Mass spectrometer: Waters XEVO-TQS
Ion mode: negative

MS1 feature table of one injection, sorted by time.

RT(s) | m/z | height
271 | 221.347 | 1.5e6
271 | 278.849 | 1.4e6
271 | 331.097 | 1.3e6
273 | 58.305 | 3.8e6
273 | 238.701 | 2.7e6
273 | 278.977 | 2.1e6
273 | 330.969 | 2.0e6
273 | 226.406 | 1.8e6
273 | 246.961 | 1.7e6
273 | 180.813 | 1.7e6
273 | 325.015 | 1.4e6
275 | 58.433 | 1.1e7
275 | 135.282 | 1.0e7
275 | 332.442 | 5.0e6
275 | 332.506 | 3.6e6
275 | 61.635 | 3.4e6
275 | 332.314 | 3.3e6
275 | 237.292 | 3.2e6
275 | 330.393 | 3.0e6
275 | 62.019 | 2.9e6
275 | 226.022 | 2.9e6
275 | 61.699 | 2.9e6
275 | 328.408 | 2.4e6
275 | 324.502 | 2.2e6
275 | 333.146 | 2.0e6
275 | 334.235 | 1.9e6
275 | 333.082 | 1.9e6
275 | 328.728 | 1.8e6
275 | 254.773 | 1.7e6
275 | 322.710 | 1.6e6
277 | 233.386 | 5.4e6
277 | 58.369 | 5.4e6
277 | 332.570 | 4.0e6
277 | 334.619 | 3.8e6
277 | 330.841 | 3.4e6
277 | 62.211 | 3.0e6
277 | 330.265 | 3.0e6
277 | 61.571 | 2.6e6
277 | 334.363 | 2.4e6
277 | 58.240 | 2.2e6
277 | 258.102 | 2.0e6
277 | 137.332 | 1.9e6
277 | 335.067 | 1.7e6
277 | 225.702 | 1.6e6
277 | 246.577 | 1.5e6
277 | 61.507 | 1.5e6
277 | 234.090 | 1.4e6
279 | 236.651 | 9.4e6
279 | 137.204 | 7.4e6
279 | 133.297 | 7.2e6
279 | 233.322 | 7.1e6
279 | 137.268 | 5.8e6
279 | 59.393 | 5.2e6
279 | 221.796 | 3.0e6
279 | 62.147 | 2.9e6
279 | 61.955 | 2.9e6
279 | 224.229 | 2.8e6
279 | 325.143 | 2.6e6
279 | 239.085 | 2.5e6
279 | 238.444 | 2.4e6
279 | 212.575 | 2.2e6
279 | 222.116 | 2.0e6
279 | 181.133 | 2.0e6
279 | 328.344 | 2.0e6
279 | 159.873 | 1.6e6
279 | 134.194 | 1.4e6
281 | 231.209 | 7.7e6
281 | 136.179 | 5.5e6
281 | 332.378 | 4.9e6
281 | 231.273 | 4.8e6
281 | 135.410 | 3.5e6
281 | 202.777 | 3.4e6
281 | 212.895 | 2.8e6
281 | 233.450 | 2.4e6
281 | 331.033 | 2.4e6
281 | 213.343 | 2.3e6
281 | 334.939 | 2.1e6
281 | 225.446 | 2.1e6
281 | 247.153 | 1.9e6
281 | 188.946 | 1.9e6
281 | 203.354 | 1.9e6
281 | 322.838 | 1.5e6
281 | 238.380 | 1.4e6
283 | 335.003 | 2.2e6
283 | 328.792 | 1.7e6
283 | 155.326 | 1.6e6
285 | 225.894 | 2.0e6
290 | 232.169 | 4.6e6
290 | 226.854 | 2.6e6
292 | 236.203 | 3.2e6
292 | 213.279 | 1.8e6
292 | 278.401 | 1.5e6
294 | 255.157 | 3.1e6
294 | 62.275 | 2.2e6
294 | 278.849 | 2.2e6
294 | 326.423 | 2.0e6
294 | 253.300 | 1.7e6
294 | 245.040 | 1.7e6
294 | 182.734 | 1.7e6
294 | 159.937 | 1.6e6
